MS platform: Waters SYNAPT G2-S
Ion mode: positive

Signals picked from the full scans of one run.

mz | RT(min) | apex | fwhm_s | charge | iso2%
127.123 | 1.52 | 6.9e2 | 7 | - | -
124.039 | 1.52 | 6.7e2 | 23 | - | -
109.101 | 1.52 | 6.4e2 | 20 | - | -
332.114 | 1.52 | 6.3e2 | 11 | - | -
271.048 | 1.52 | 6.3e2 | 6 | - | -
297.165 | 1.52 | 6.3e2 | 16 | - | -
238.106 | 1.52 | 6.1e2 | 16 | - | -
135.055 | 1.52 | 6.0e2 | 30 | - | -
310.077 | 1.52 | 5.9e2 | 16 | - | -
251.103 | 1.52 | 5.8e2 | 13 | - | -
242.137 | 1.52 | 5.7e2 | 17 | - | -
243.097 | 1.52 | 5.7e2 | 18 | - | -
168.077 | 1.52 | 5.3e2 | 11 | - | -
412.141 | 1.52 | 5.3e2 | 27 | - | -
240.086 | 1.52 | 5.0e2 | 15 | - | -
181.085 | 1.52 | 5.0e2 | 18 | - | -
206.081 | 1.52 | 4.9e2 | 10 | - | -
326.378 | 1.52 | 4.9e2 | 21 | - | -
244.118 | 1.53 | 2.4e3 | 13 | - | -
133.043 | 1.53 | 2.3e3 | 6 | - | -
287.146 | 1.53 | 1.2e3 | 30 | - | -
138.055 | 1.53 | 1.2e3 | 20 | - | -
207.115 | 1.53 | 1.2e3 | 13 | - | -
186.088 | 1.53 | 1.0e3 | 16 | - | -
143.082 | 1.53 | 9.8e2 | 17 | - | -
123.079 | 1.53 | 9.6e2 | 25 | - | -
208.169 | 1.53 | 9.1e2 | 11 | - | -
245.125 | 1.53 | 8.8e2 | 8 | - | -
208.133 | 1.53 | 8.2e2 | 15 | - | -
127.086 | 1.53 | 8.0e2 | 6 | - | -
229.119 | 1.53 | 8.0e2 | 21 | - | -
126.022 | 1.53 | 7.3e2 | 8 | - | -
109.076 | 1.53 | 7.3e2 | 10 | - | -
200.128 | 1.53 | 7.2e2 | 16 | - | -
835.233 | 1.53 | 6.9e2 | 10 | - | -
151.075 | 1.53 | 6.7e2 | 7 | - | -
131.086 | 1.53 | 6.6e2 | 10 | - | -
170.045 | 1.53 | 6.5e2 | 15 | - | -
360.147 | 1.53 | 6.1e2 | 13 | - | -
189.127 | 1.53 | 6.0e2 | 23 | - | -
222.112 | 1.53 | 5.6e2 | 10 | - | -
111.091 | 1.53 | 5.5e2 | 15 | - | -
192.016 | 1.53 | 5.5e2 | 11 | - | -
225.124 | 1.53 | 5.4e2 | 6 | - | -
284.331 | 1.55 | 2.1e3 | 26 | - | -
268.299 | 1.55 | 1.8e3 | 57 | - | -
132.102 | 1.55 | 1.5e3 | 11 | - | -
833.239 | 1.55 | 1.4e3 | 18 | - | -
226.143 | 1.55 | 1.4e3 | 19 | - | -
200.165 | 1.55 | 9.1e2 | 18 | - | -
388.393 | 1.55 | 8.0e2 | 23 | - | -
259.096 | 1.55 | 7.5e2 | 20 | - | -
154.061 | 1.55 | 7.5e2 | 23 | - | -
186.148 | 1.55 | 6.1e2 | 10 | - | -
148.112 | 1.55 | 5.8e2 | 19 | - | -
258.113 | 1.55 | 5.8e2 | 7 | - | -
176.071 | 1.55 | 5.5e2 | 9 | - | -
174.091 | 1.55 | 5.4e2 | 23 | - | -
486.502 | 1.57 | 2.5e3 | 27 | 1 | -
135.092 | 1.57 | 2.2e3 | 4 | - | -
536.163 | 1.57 | 1.3e3 | 63 | - | -
141.054 | 1.57 | 5.3e2 | 23 | - | -
147.091 | 1.59 | 1.6e3 | 12 | - | -
170.117 | 1.59 | 1.1e3 | 9 | - | -
832.238 | 1.60 | 1.8e3 | 17 | - | -
246.049 | 1.60 | 9.8e2 | 13 | - | -
537.163 | 1.60 | 7.5e2 | 13 | - | -
283.104 | 1.60 | 7.2e2 | 18 | - | -
188.128 | 1.60 | 6.9e2 | 7 | - | -
137.107 | 1.62 | 1.6e3 | 12 | - | -
230.076 | 1.62 | 7.8e2 | 12 | - | -
146.118 | 1.62 | 7.3e2 | 10 | - | -
289.046 | 1.65 | 1.4e3 | 33 | - | -
267.137 | 1.65 | 5.8e2 | 12 | - | -
357.086 | 1.65 | 5.1e2 | 8 | - | -
146.117 | 1.65 | 4.9e2 | 10 | - | -
163.123 | 1.67 | 2.5e3 | 9 | - | -
122.047 | 1.68 | 1.3e3 | 24 | - | -
245.128 | 1.68 | 7.3e2 | 8 | - | -
344.153 | 1.68 | 6.1e2 | 19 | - | -
106.028 | 1.70 | 1.1e3 | 25 | - | -
191.119 | 1.70 | 6.0e2 | 15 | - | -
291.044 | 1.72 | 7.4e2 | 31 | - | -
293.029 | 1.72 | 7.2e2 | 29 | - | -
136.048 | 1.73 | 1.9e3 | 31 | - | -
212.034 | 1.73 | 7.2e2 | 28 | - | -
538.161 | 1.73 | 6.6e2 | 38 | - | -
309.003 | 1.73 | 6.4e2 | 27 | - | -
259.113 | 1.73 | 5.0e2 | 15 | - | -
495.063 | 1.73 | 4.8e2 | 12 | - | -
190.108 | 1.73 | 4.8e2 | 6 | - | -
169.133 | 1.75 | 2.3e3 | 6 | - | -
184.133 | 1.75 | 9.0e2 | 6 | - | -
126.091 | 1.75 | 5.6e2 | 9 | - | -
167.070 | 1.77 | 5.6e2 | 21 | - | -
122.096 | 1.77 | 4.7e2 | 20 | - | -
152.022 | 1.80 | 1.2e3 | 31 | - | -
180.149 | 1.82 | 1.0e3 | 5 | - | -
178.133 | 1.82 | 8.8e2 | 7 | - | -
760.228 | 1.84 | 7.5e2 | 11 | - | -
210.185 | 1.85 | 2.2e3 | 10 | 1 | -
240.003 | 1.85 | 1.0e3 | 24 | - | -
164.107 | 1.85 | 5.5e2 | 15 | - | -
228.127 | 1.85 | 5.4e2 | 21 | - | -
181.133 | 1.87 | 1.3e3 | 12 | - | -
151.075 | 1.87 | 8.2e2 | 5 | - | -
115.062 | 1.89 | 1.0e3 | 29 | - | -
117.110 | 1.89 | 7.4e2 | 11 | - | -
193.133 | 1.92 | 1.1e3 | 12 | - | -
519.110 | 1.92 | 1.1e3 | 22 | - | -
121.065 | 1.92 | 7.7e2 | 7 | - | -
206.045 | 1.93 | 2.2e3 | 28 | - | -
245.095 | 1.93 | 1.3e3 | 8 | - | -
139.122 | 1.93 | 1.1e3 | 7 | - | -
350.085 | 1.93 | 7.3e2 | 14 | - | -
297.122 | 1.93 | 7.0e2 | 24 | - | -
121.076 | 1.93 | 5.5e2 | 10 | - | -
832.250 | 1.93 | 5.1e2 | 6 | - | -
188.073 | 1.95 | 2.6e3 | 6 | 1 | -
146.117 | 1.95 | 1.3e3 | 6 | - | -
331.071 | 1.95 | 1.2e3 | 15 | - | -
128.107 | 1.97 | 1.4e3 | 5 | - | -
141.102 | 1.97 | 6.4e2 | 22 | - | -
520.338 | 1.99 | 1.3e3 | 8 | 1 | -
480.073 | 1.99 | 6.3e2 | 19 | - | -
662.128 | 1.99 | 5.0e2 | 9 | - | -
124.076 | 2.00 | 2.1e3 | 7 | - | -
496.338 | 2.00 | 1.3e3 | 8 | 1 | -
169.133 | 2.00 | 1.3e3 | 16 | - | -
743.222 | 2.00 | 4.8e2 | 7 | - | -
148.075 | 2.02 | 1.0e3 | 19 | - | -
479.070 | 2.04 | 2.6e3 | 20 | - | -
184.115 | 2.04 | 7.7e2 | 11 | - | -
392.189 | 2.04 | 6.2e2 | 12 | - | -
496.047 | 2.04 | 5.6e2 | 11 | - | -
152.107 | 2.05 | 1.7e3 | 14 | - | -
463.097 | 2.05 | 1.3e3 | 17 | - | -
537.164 | 2.07 | 8.7e2 | 16 | - | -
255.977 | 2.07 | 8.4e2 | 22 | - | -
100.112 | 2.07 | 7.0e2 | 5 | - | -
312.131 | 2.07 | 5.5e2 | 9 | - | -
612.181 | 2.09 | 1.8e3 | 72 | 1 | -
495.044 | 2.09 | 1.8e3 | 22 | - | -
371.167 | 2.09 | 1.0e3 | 15 | - | -
377.101 | 2.09 | 5.8e2 | 14 | - | -
326.377 | 2.09 | 5.1e2 | 15 | - | -
181.071 | 2.09 | 5.0e2 | 17 | - | -
230.247 | 2.09 | 5.0e2 | 25 | - | -
167.118 | 2.11 | 2.2e3 | 7 | - | -
129.102 | 2.11 | 2.1e3 | 6 | - | -
208.070 | 2.11 | 2.0e3 | 18 | - | -
397.070 | 2.11 | 1.4e3 | 12 | - | -
224.029 | 2.11 | 1.2e3 | 21 | - | -
128.082 | 2.11 | 1.1e3 | 8 | - | -
296.063 | 2.11 | 1.0e3 | 11 | - | -
237.148 | 2.11 | 1.0e3 | 24 | - | -
244.154 | 2.11 | 9.4e2 | 8 | - | -
149.096 | 2.11 | 7.0e2 | 26 | - | -
210.087 | 2.11 | 6.8e2 | 8 | - | -
133.101 | 2.11 | 6.7e2 | 22 | - | -
218.012 | 2.11 | 6.5e2 | 25 | - | -
310.146 | 2.11 | 5.8e2 | 22 | - | -
136.039 | 2.11 | 5.8e2 | 25 | - | -
302.141 | 2.11 | 5.2e2 | 20 | - | -
281.086 | 2.11 | 5.0e2 | 7 | - | -
463.254 | 2.11 | 4.8e2 | 8 | - | -
519.111 | 2.12 | 2.5e3 | 16 | 1 | -
227.139 | 2.12 | 2.1e3 | 7 | - | -
134.060 | 2.12 | 2.1e3 | 7 | - | -
187.123 | 2.12 | 1.9e3 | 25 | - | -
154.072 | 2.12 | 1.9e3 | 8 | - | -
107.049 | 2.12 | 1.6e3 | 19 | - | -
320.095 | 2.12 | 1.5e3 | 8 | - | -
208.096 | 2.12 | 1.3e3 | 16 | - | -
482.359 | 2.12 | 1.3e3 | 6 | - | -
130.086 | 2.12 | 1.3e3 | 17 | - | -
293.074 | 2.12 | 1.1e3 | 11 | 1 | -
365.101 | 2.12 | 1.1e3 | 24 | - | -
249.069 | 2.12 | 1.1e3 | 6 | - | -
212.091 | 2.12 | 1.0e3 | 25 | - | -
216.102 | 2.12 | 1.0e3 | 10 | - | -
122.060 | 2.12 | 9.4e2 | 9 | - | -
209.103 | 2.12 | 9.4e2 | 25 | - | -
557.067 | 2.12 | 9.2e2 | 11 | - | -
404.110 | 2.12 | 9.1e2 | 10 | - | -
246.133 | 2.12 | 9.0e2 | 19 | - | -
411.197 | 2.12 | 8.2e2 | 8 | - | -
158.128 | 2.12 | 7.9e2 | 8 | - | -
194.117 | 2.12 | 7.8e2 | 16 | - | -
268.153 | 2.12 | 7.5e2 | 18 | - | -
184.108 | 2.12 | 7.5e2 | 5 | - | -
349.025 | 2.12 | 6.9e2 | 13 | - | -
355.069 | 2.12 | 6.6e2 | 40 | - | -
126.077 | 2.12 | 6.6e2 | 6 | - | -
235.132 | 2.12 | 6.5e2 | 25 | - | -
161.070 | 2.12 | 6.4e2 | 10 | - | -
289.124 | 2.12 | 6.3e2 | 18 | - | -
231.112 | 2.12 | 6.3e2 | 32 | - | -
267.079 | 2.12 | 6.1e2 | 16 | - | -
151.111 | 2.12 | 6.1e2 | 22 | - | -
